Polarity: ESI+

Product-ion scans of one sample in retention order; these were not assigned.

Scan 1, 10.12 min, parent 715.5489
strong (>30%): 715.549
medium (5-30%): 137.103 258.156 496.837 645.966 712.998 713.406 713.492 713.613
weak (<5%): 445.286

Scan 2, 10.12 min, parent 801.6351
strong (>30%): 799.621 801.634
medium (5-30%): 217.130 255.167 261.116 313.078 373.164 798.538 798.616 799.532

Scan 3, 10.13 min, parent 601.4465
strong (>30%): 601.446
medium (5-30%): 113.076 171.990 181.079 223.095 232.116 256.012 431.020 599.282 599.443

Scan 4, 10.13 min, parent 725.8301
strong (>30%): 685.433 686.435 725.833
medium (5-30%): 267.180 532.015 551.328 685.372 687.426 697.036 723.570

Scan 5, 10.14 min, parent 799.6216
strong (>30%): 799.626
medium (5-30%): 179.110 351.226 355.225 707.134 795.543 796.554 796.801 797.568 798.060

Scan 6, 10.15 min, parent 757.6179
strong (>30%): 754.849 755.188 755.599 757.613
medium (5-30%): 699.580 701.576 753.542 753.782 754.016 754.250

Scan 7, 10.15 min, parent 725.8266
strong (>30%): 685.438 686.445 725.828
medium (5-30%): 389.243 495.264 687.432 706.841 722.603 722.646 723.447

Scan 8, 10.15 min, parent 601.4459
strong (>30%): 601.441
medium (5-30%): 81.069 174.966 198.101 249.058 256.053 402.999 598.280 598.497 599.932

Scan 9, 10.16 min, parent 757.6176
strong (>30%): 755.601 757.617
medium (5-30%): 699.572 753.759 754.855 755.172 755.521
weak (<5%): 689.006 754.526 755.065

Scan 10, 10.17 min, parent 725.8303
strong (>30%): 685.429 725.830
medium (5-30%): 115.076 381.259 438.299 681.576 685.491 686.441 687.439 723.572

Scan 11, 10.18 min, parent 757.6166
strong (>30%): 755.601 757.617
weak (<5%): 641.427 753.516 753.771 754.271 754.837 755.183 755.683 755.844

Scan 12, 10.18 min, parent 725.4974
strong (>30%): 685.434 725.496
medium (5-30%): 273.189 681.569 686.412 686.449 721.737 722.616 723.573 723.833

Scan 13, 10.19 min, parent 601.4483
strong (>30%): 601.450
weak (<5%): 81.031 130.967 363.286 396.334 427.284 559.007 581.480 598.740 599.934

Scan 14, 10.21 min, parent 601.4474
strong (>30%): 601.446
medium (5-30%): 587.343 599.447
weak (<5%): 151.067 172.986 191.902 197.080 207.159 283.151 293.198

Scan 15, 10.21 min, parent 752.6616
strong (>30%): 117.091 752.668
medium (5-30%): 101.096 195.145 307.724 357.898 369.387 749.628 750.496 750.638

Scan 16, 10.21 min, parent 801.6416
strong (>30%): 801.641
medium (5-30%): 797.595 798.542 798.628 799.570
weak (<5%): 390.291 677.540 681.785 769.732 799.043

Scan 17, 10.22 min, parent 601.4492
strong (>30%): 601.448
medium (5-30%): 335.017 399.189 573.505 589.263 598.398 599.435 599.486
weak (<5%): 252.999 598.337

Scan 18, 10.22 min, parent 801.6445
strong (>30%): 801.643
medium (5-30%): 798.616 799.492
weak (<5%): 311.291 344.834 440.241 537.362 684.554 782.891 797.622

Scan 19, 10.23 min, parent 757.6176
strong (>30%): 757.617
weak (<5%): 755.603

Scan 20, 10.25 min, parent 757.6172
strong (>30%): 757.617
weak (<5%): 755.601

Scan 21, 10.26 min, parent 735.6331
strong (>30%): 117.090 253.291 311.331 369.373
medium (5-30%): 86.105 99.118 175.136 370.366 427.412 732.636

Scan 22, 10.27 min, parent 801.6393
strong (>30%): 801.641
medium (5-30%): 420.342 797.311 797.566 797.630 798.584 798.781
weak (<5%): 258.932 632.484 798.053

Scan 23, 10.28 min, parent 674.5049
strong (>30%): 117.092 313.174 369.381 560.092 611.475 648.391 672.053 672.122 672.463 672.517

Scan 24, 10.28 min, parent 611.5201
strong (>30%): 609.439 611.521
medium (5-30%): 121.098 565.951 570.167 608.758 609.092 609.363 609.512 609.944

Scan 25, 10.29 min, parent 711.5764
strong (>30%): 711.575
medium (5-30%): 101.097 137.102 172.976 175.108 215.147 286.858
weak (<5%): 159.136 399.190 692.636

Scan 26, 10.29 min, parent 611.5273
strong (>30%): 611.521
medium (5-30%): 160.111 279.130 583.394 608.759 609.086 609.291 609.434 609.492 609.765

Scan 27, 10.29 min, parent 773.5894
strong (>30%): 770.624 773.591
medium (5-30%): 109.061 359.767 390.307 703.590 726.520 741.176 769.623 771.618

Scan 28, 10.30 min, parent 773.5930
strong (>30%): 773.591
medium (5-30%): 422.287 732.267 769.533 769.621 770.584 770.621 771.508 771.617 771.659

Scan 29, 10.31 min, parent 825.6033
strong (>30%): 757.618
medium (5-30%): 243.162 244.162 291.128 725.827 758.627 759.612 822.895 823.634 823.891

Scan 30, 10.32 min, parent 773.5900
strong (>30%): 773.591
medium (5-30%): 753.462 758.541 759.186 769.621 770.624 771.628
weak (<5%): 479.255 525.333 767.524
